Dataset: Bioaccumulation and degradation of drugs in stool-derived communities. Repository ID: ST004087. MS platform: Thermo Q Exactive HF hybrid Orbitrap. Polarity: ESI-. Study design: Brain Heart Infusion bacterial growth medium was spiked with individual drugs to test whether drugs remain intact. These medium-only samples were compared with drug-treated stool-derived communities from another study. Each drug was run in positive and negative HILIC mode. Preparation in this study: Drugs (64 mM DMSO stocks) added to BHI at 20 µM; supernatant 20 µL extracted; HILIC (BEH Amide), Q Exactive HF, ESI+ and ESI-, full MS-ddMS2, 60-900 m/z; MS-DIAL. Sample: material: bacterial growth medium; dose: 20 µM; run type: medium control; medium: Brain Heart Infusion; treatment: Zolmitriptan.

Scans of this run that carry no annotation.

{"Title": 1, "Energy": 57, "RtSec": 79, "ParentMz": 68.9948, "moz": [68.9949], "y": [100.0]}

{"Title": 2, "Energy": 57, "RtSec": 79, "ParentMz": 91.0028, "moz": [51.8040,52.6489,62.0846,72.8264,75.8420], "y": [96.7,97.6,94.5,95.9,100.0]}

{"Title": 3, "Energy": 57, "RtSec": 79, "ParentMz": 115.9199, "moz": [50.4144,51.6617,85.6334,98.2093,99.9249,115.9198], "y": [5.4,7.2,5.8,5.8,66.8,100.0]}

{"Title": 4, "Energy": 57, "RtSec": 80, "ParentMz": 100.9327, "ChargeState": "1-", "moz": [52.9923,75.0898,100.9327], "y": [80.7,79.5,100.0]}

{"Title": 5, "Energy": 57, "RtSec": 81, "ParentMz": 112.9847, "moz": [68.9948,112.9847], "y": [100.0,4.1]}

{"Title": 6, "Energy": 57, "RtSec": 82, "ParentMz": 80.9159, "moz": [80.9159], "y": [100.0]}

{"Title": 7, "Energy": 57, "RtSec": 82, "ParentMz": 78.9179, "moz": [78.9180], "y": [100.0]}

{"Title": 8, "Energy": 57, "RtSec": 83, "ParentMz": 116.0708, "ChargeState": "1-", "moz": [99.9249,116.0709], "y": [41.1,100.0]}

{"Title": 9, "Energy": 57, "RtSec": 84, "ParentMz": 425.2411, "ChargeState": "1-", "moz": [52.0758,213.1241,263.7376,425.2397], "y": [23.1,36.8,23.3,100.0]}

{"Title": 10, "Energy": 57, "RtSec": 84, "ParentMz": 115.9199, "moz": [52.8096,52.8180,53.3399,76.1643,93.5243,99.9249,115.9200], "y": [6.7,6.6,6.1,7.6,6.2,67.8,100.0]}

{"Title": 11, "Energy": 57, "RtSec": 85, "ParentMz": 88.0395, "moz": [70.6770,88.0396], "y": [18.6,100.0]}

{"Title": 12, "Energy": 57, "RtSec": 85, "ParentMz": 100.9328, "moz": [76.5405,100.9325], "y": [54.0,100.0]}

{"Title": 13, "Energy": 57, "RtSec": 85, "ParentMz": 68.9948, "moz": [50.2362,68.9948], "y": [5.0,100.0]}

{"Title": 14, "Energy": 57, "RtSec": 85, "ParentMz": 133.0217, "moz": [71.0129,87.0078,87.0443,89.0236], "y": [100.0,50.6,11.7,27.0]}

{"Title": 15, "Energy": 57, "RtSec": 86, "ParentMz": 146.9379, "moz": [57.0333,60.9893,71.0490,76.9816,78.1037,85.0283,87.9244,102.9480,103.0391], "y": [41.3,33.6,42.1,38.7,41.0,75.3,70.0,100.0,40.0]}

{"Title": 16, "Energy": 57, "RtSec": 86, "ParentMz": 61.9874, "moz": [61.9874], "y": [100.0]}

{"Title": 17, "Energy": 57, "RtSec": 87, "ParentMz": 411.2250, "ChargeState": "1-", "moz": [85.8937,109.8468,213.1242,411.2222], "y": [22.7,19.6,29.8,100.0]}

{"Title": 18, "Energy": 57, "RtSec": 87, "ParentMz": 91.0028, "moz": [68.8710], "y": [100.0]}

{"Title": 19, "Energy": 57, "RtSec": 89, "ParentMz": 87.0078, "moz": [76.4312,87.0078], "y": [13.8,100.0]}

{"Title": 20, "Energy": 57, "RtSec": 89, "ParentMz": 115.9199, "moz": [64.9638,84.0062,99.9249,115.9199], "y": [5.7,7.0,66.3,100.0]}

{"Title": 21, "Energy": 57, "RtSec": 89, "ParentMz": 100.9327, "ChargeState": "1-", "moz": [84.0069,95.0669,100.9328], "y": [53.8,39.6,100.0]}

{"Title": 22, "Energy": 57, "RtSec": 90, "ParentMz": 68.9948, "moz": [50.4251,68.9948], "y": [5.2,100.0]}

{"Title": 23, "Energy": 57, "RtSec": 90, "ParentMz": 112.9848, "moz": [68.9948,112.9851], "y": [100.0,4.2]}

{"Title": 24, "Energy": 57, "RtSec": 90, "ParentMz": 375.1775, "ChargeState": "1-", "moz": [96.0852,112.0300,133.0508,137.1279,197.1291,241.1204], "y": [59.5,55.8,75.0,58.5,100.0,72.4]}

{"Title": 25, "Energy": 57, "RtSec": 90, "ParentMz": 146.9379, "moz": [52.0805,68.9948,87.9243,101.0239,102.9478,130.9989], "y": [26.3,33.8,39.4,32.1,100.0,29.2]}

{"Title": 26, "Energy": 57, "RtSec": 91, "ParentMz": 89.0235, "moz": [73.8050,89.0235], "y": [4.4,100.0]}

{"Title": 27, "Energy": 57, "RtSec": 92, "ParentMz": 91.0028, "moz": [79.6076,84.8519,86.5110], "y": [91.7,88.3,100.0]}

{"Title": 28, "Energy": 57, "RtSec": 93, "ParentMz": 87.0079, "moz": [60.7703,71.2226,73.4484,87.0081], "y": [11.8,12.6,10.5,100.0]}

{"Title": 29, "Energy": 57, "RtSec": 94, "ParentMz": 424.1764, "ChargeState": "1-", "moz": [113.9089,120.1264,132.9278,191.2341,197.1284,241.1193,396.2211], "y": [20.0,20.6,18.3,18.9,33.9,100.0,20.5]}

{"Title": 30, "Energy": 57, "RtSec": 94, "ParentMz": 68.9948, "moz": [55.3560,56.4577,68.9948], "y": [3.7,3.1,100.0]}

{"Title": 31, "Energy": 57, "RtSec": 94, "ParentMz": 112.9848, "moz": [68.9948,112.9847], "y": [100.0,3.8]}

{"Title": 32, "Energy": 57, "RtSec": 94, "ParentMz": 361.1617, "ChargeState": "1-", "moz": [214.9005,241.1204,319.9553,355.1890], "y": [97.5,99.5,99.3,100.0]}

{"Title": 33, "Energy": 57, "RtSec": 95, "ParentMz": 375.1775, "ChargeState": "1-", "moz": [71.9063,114.8371,170.8515,197.1291,241.1183,331.7778], "y": [49.7,55.5,50.2,74.5,100.0,56.5]}

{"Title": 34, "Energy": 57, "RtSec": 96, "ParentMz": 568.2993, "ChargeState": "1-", "moz": [65.9580,113.9187,116.0800,159.8537,160.1426,289.1741,326.1713], "y": [37.6,39.2,37.7,42.6,43.3,46.1,100.0]}

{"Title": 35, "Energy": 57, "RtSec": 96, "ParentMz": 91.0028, "moz": [57.6827,59.3393,69.8818,89.3783], "y": [80.5,79.7,79.1,100.0]}

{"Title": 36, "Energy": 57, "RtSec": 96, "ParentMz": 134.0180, "moz": [65.0135,68.0246,80.0245,92.0245,107.0142,107.0355,134.0157], "y": [9.1,2.8,1.7,28.3,2.7,100.0,6.4]}

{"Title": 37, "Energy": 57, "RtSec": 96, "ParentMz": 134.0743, "moz": [65.0136,68.0244,92.0245,107.0153,107.0355,134.0705], "y": [8.4,3.5,30.3,2.4,100.0,3.2]}

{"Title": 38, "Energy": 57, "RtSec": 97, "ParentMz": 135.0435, "moz": [55.8921,64.9491,65.0134,66.0167,88.8791,92.0244,93.0219,93.0278,107.0356,108.0319,108.0387,121.0537], "y": [4.5,4.6,6.7,6.5,4.6,16.6,8.4,39.7,32.9,26.5,100.0,4.4]}

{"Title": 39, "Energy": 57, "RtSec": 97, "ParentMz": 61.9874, "moz": [53.2522,57.2067,61.9874], "y": [1.9,1.7,100.0]}

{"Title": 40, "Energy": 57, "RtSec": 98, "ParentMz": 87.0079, "moz": [68.8226,87.0078], "y": [16.3,100.0]}

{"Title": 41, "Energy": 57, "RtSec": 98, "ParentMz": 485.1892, "moz": [58.9983,72.0670,197.1303,236.2541,241.1186,470.3289], "y": [10.9,10.6,24.3,12.1,100.0,12.5]}

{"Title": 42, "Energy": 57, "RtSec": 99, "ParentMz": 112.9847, "moz": [68.9948,95.5954,112.9846], "y": [100.0,1.0,4.1]}

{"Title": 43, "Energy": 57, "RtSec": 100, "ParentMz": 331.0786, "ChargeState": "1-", "moz": [57.1641,57.3472,75.6678,87.0078,120.6812,121.7202,138.9952,150.7043,151.7001,181.6187,243.0627], "y": [3.5,2.7,3.0,100.0,3.1,2.8,3.2,3.2,3.5,3.3,7.3]}

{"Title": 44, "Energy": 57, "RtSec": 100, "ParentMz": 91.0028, "moz": [60.4791,61.9796], "y": [97.1,100.0]}

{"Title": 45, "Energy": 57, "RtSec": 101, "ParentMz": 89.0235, "moz": [69.5044,89.0234], "y": [9.0,100.0]}

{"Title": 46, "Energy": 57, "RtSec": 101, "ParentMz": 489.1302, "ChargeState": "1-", "moz": [85.6840,112.5324,122.6864,179.4380,240.5050,245.0601,247.2408,295.0689], "y": [36.7,35.8,37.6,47.5,34.1,100.0,34.6,40.6]}

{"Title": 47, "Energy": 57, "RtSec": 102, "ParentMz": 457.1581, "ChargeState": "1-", "moz": [52.9245,78.9787,138.9108,169.0973,213.0876], "y": [11.0,11.7,13.0,29.8,100.0]}

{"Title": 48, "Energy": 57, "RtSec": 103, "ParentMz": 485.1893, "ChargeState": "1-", "moz": [72.8798,141.1032,197.1290,241.1195], "y": [5.8,5.9,26.9,100.0]}

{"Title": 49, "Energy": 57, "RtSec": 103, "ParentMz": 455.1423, "moz": [56.2158,95.2380,148.9269,163.5473,167.0816,211.0725], "y": [8.5,8.7,8.5,8.2,17.4,100.0]}

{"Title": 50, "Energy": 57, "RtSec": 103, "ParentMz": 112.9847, "moz": [68.9948,112.9847], "y": [100.0,3.3]}

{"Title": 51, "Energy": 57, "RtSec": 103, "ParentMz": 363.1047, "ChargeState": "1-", "moz": [50.6134,52.1087,59.0128,63.5666,71.1362,74.7759,109.8298,119.0344,126.0334,302.5624], "y": [14.9,17.4,51.3,15.2,18.8,15.8,15.6,100.0,15.7,20.4]}

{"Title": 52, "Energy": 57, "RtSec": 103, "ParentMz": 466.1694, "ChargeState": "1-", "moz": [75.6494,84.0115,119.6740,140.6175,155.0824,199.0726,210.6089], "y": [8.0,7.6,8.0,9.1,17.2,100.0,8.7]}

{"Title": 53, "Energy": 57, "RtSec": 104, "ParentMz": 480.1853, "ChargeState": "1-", "moz": [98.9513,104.9447,148.0906,169.0976,213.0875], "y": [9.4,13.0,10.2,27.3,100.0]}

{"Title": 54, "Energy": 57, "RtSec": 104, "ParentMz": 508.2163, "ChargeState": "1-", "moz": [107.8978,168.2034,197.1277,241.1191,460.9237,482.1123], "y": [30.7,33.2,45.8,100.0,38.5,40.9]}

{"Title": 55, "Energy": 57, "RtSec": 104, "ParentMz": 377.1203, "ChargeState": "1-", "moz": [56.9533,133.0499,335.6974,360.0949], "y": [9.7,100.0,10.8,13.0]}

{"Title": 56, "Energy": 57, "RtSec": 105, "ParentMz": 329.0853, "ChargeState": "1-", "moz": [61.9874,80.0055,84.9502,88.0396,183.7910,192.9578,285.1460], "y": [100.0,5.2,6.3,8.1,4.5,4.9,13.9]}

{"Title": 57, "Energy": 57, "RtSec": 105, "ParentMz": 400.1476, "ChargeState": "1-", "moz": [58.8885,112.9225,133.0497,137.0381,145.1202,241.0112,253.1220,325.2360], "y": [12.6,10.5,100.0,10.5,11.8,11.3,12.0,10.8]}

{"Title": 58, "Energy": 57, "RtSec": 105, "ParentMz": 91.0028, "moz": [59.7882,63.7434,83.8504], "y": [88.8,100.0,97.9]}

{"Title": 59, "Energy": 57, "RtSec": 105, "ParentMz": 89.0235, "moz": [59.4371,89.0236], "y": [11.2,100.0]}

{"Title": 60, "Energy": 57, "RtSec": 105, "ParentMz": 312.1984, "moz": [92.0245,107.0353,134.0144,134.0465,134.0720,266.0896], "y": [1.7,7.0,1.8,100.0,2.3,6.0]}

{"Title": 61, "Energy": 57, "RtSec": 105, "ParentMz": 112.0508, "moz": [73.6643,112.0508], "y": [2.0,100.0]}

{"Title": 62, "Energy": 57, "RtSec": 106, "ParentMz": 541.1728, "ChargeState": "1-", "moz": [56.0683,134.0463,164.8739,252.8403,268.2956,406.1193], "y": [22.3,100.0,24.6,23.0,22.8,29.2]}

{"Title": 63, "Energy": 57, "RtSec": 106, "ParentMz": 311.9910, "moz": [52.0285,67.9300,70.9193,107.0352,134.0464,223.1729,266.0895], "y": [3.7,4.2,4.2,7.6,100.0,3.9,6.6]}

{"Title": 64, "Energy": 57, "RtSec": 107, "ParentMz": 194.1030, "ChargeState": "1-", "moz": [54.4931,76.8419,150.0560,159.3737], "y": [49.1,53.7,100.0,55.6]}

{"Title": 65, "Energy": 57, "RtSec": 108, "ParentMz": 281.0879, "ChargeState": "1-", "moz": [50.1388,50.9903,78.6515,89.5604,113.8430,176.6295,191.0172], "y": [94.2,81.0,91.3,100.0,79.3,90.4,89.6]}

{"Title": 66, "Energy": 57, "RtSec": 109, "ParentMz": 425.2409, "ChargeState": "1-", "moz": [105.3214,109.7677,169.1344,201.5031,315.3762,425.2408], "y": [23.6,25.8,31.6,27.2,25.0,100.0]}

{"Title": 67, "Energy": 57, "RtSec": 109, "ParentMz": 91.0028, "moz": [69.9853], "y": [100.0]}

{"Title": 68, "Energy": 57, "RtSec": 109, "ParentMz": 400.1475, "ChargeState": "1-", "moz": [54.9709,58.2695,61.7143,75.4451,80.4402,119.5270,133.0499,200.5204,359.8857], "y": [29.0,31.3,27.4,31.9,28.8,33.2,100.0,29.5,39.0]}

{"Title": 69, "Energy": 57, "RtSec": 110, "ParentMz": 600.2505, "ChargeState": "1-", "moz": [206.7605,385.9415,413.1567,477.1865,507.5999,590.1786,600.2436], "y": [77.6,70.1,78.6,89.3,64.3,76.2,100.0]}

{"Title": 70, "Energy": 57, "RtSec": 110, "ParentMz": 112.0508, "moz": [53.8784,77.2784,83.5411,97.2242,112.0508], "y": [26.9,28.5,27.3,36.1,100.0]}

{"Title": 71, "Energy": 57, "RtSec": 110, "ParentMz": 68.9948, "moz": [51.4309,68.9948], "y": [5.3,100.0]}

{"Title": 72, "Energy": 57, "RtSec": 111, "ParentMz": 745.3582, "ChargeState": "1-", "moz": [64.9544,100.1123,120.1591,133.8225,163.9933,165.8871,208.2454,745.3550], "y": [54.0,55.0,48.2,47.1,59.1,55.9,55.5,100.0]}

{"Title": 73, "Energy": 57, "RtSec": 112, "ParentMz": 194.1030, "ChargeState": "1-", "moz": [76.6438,80.9645,162.2967], "y": [96.6,100.0,97.9]}

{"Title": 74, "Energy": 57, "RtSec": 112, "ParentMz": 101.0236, "moz": [99.4414], "y": [100.0]}

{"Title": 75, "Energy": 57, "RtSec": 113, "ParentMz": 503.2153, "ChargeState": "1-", "moz": [63.0887,91.8835,103.0671,163.9691,208.8286,249.2729,275.1031], "y": [36.3,34.6,49.8,38.1,34.8,38.0,100.0]}

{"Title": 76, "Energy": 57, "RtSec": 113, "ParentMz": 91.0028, "moz": [52.5686], "y": [100.0]}

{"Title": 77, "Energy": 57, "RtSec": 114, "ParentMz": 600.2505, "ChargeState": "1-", "moz": [52.9414,104.9372,186.8911,453.3681,600.2484], "y": [28.1,29.5,32.2,30.3,100.0]}

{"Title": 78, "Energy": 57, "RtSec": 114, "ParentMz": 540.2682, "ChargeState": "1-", "moz": [56.0735,107.9715,235.7684,276.1784,312.1553,346.7675,415.8266], "y": [32.0,32.6,36.4,32.7,100.0,35.8,44.6]}

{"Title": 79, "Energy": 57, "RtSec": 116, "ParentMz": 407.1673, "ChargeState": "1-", "moz": [58.9404,63.5629,88.6344,159.6695,197.9455,227.1039,323.6238], "y": [17.1,18.3,20.0,19.3,20.3,100.0,19.8]}

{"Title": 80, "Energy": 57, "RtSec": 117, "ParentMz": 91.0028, "moz": [52.8327], "y": [100.0]}

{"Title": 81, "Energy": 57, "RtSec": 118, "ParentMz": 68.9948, "moz": [64.9727,68.9948], "y": [4.0,100.0]}

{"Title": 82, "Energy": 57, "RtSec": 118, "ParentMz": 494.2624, "moz": [66.0779,102.1233,119.9449,159.9692,185.8447,307.2696,474.3998,490.0775,494.2634], "y": [21.5,17.6,17.9,18.2,21.5,20.3,19.9,18.4,100.0]}

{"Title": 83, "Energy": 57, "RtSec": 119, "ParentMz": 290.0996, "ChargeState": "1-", "moz": [61.9874,79.9563,80.9643,125.0237,163.1015,206.9969], "y": [57.2,19.9,100.0,14.6,10.9,63.8]}

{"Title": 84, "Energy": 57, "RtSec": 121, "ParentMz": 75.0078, "moz": [55.7128,64.6863,75.0079], "y": [6.2,4.8,100.0]}

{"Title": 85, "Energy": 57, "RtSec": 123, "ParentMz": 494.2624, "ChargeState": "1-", "moz": [55.8958,86.9415,87.9268,116.0707,206.7598,401.8346,494.2620], "y": [27.0,29.6,26.6,48.3,35.4,30.8,100.0]}

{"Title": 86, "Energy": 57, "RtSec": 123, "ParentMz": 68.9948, "moz": [54.4587,54.5458,56.6064,56.7139,68.9948], "y": [5.0,5.6,5.0,5.0,100.0]}

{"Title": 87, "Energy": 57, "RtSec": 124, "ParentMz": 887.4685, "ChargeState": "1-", "moz": [74.0129,155.1156,158.8687,200.8351,467.7421], "y": [100.0,80.3,77.8,84.2,94.2]}

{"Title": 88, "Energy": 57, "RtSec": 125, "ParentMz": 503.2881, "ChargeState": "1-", "moz": [63.9261,117.0733,441.3938,503.2872], "y": [14.7,16.6,16.3,100.0]}

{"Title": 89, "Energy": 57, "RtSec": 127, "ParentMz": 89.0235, "moz": [76.0148,89.0233], "y": [18.3,100.0]}

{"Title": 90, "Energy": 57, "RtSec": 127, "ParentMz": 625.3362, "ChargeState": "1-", "moz": [80.0957,197.0271,197.9511,280.2116,599.9902,625.3368], "y": [19.6,20.8,21.9,23.5,26.8,100.0]}

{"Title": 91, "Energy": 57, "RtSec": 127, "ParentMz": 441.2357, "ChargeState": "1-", "moz": [127.0510,208.1073,397.2052,441.2336], "y": [61.2,53.8,95.0,100.0]}
